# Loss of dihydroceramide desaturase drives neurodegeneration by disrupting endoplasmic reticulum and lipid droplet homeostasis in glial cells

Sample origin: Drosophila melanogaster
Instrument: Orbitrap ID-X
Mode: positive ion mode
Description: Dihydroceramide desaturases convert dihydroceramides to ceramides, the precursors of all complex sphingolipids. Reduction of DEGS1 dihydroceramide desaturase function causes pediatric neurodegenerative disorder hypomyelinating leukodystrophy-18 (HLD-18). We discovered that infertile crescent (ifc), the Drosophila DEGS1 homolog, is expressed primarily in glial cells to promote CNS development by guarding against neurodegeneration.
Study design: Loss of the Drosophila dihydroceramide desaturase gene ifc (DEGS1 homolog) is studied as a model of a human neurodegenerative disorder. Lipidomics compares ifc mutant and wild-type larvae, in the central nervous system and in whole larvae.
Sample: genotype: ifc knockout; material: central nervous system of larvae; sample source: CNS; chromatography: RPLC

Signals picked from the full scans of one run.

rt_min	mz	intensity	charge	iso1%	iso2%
18.10	847.689	3.9e5	1	54	16
18.10	790.533	7.5e5	1	43	-
18.14	772.585	3.2e5	-	-	-
18.31	721.507	1.6e6	1	48	13
18.32	663.454	1.0e7	-	-	-
18.32	1413.004	2.7e6	1	98	49
18.32	707.491	1.7e6	-	-	-
18.32	737.546	1.4e6	-	-	-
18.32	686.439	1.1e6	1	24	5
18.32	767.583	8.3e5	-	-	-
18.32	1372.963	6.2e5	1	39	9
18.32	1399.991	3.2e5	1	55	23
18.32	682.487	8.7e5	1	19	3
18.32	711.521	4.0e5	1	16	-
18.34	1427.019	1.5e6	1	87	53
18.34	778.589	1.3e6	1	49	16
18.34	1416.013	4.7e5	-	-	-
18.34	750.558	3.1e7	1	53	14
18.34	764.574	2.9e7	1	54	15
18.34	708.511	1.7e7	1	48	12
18.34	680.480	7.2e6	1	46	-
18.34	736.543	2.9e6	-	-	-
18.34	1370.956	1.3e6	1	89	-
18.34	706.496	7.6e5	-	-	-
18.35	664.457	4.6e6	1	25	5
18.35	685.436	2.4e6	-	-	-
18.35	738.549	3.8e5	1	24	9
18.35	1398.988	3.7e5	-	-	-
18.37	1072.307	6.5e5	1	104	92
18.37	1099.317	4.4e5	1	84	86
18.41	610.184	4.9e6	1	53	31
18.41	756.590	1.3e6	1	49	-
18.80	565.567	1.8e6	1	40	8
18.80	666.687	1.5e6	1	46	-
18.80	590.548	4.0e5	1	46	10
18.81	568.566	1.8e6	1	43	8
18.81	652.671	1.9e6	1	47	11
18.81	610.624	1.0e6	1	44	10
18.82	623.620	3.6e5	-	-	-
18.83	776.554	7.2e5	1	47	13
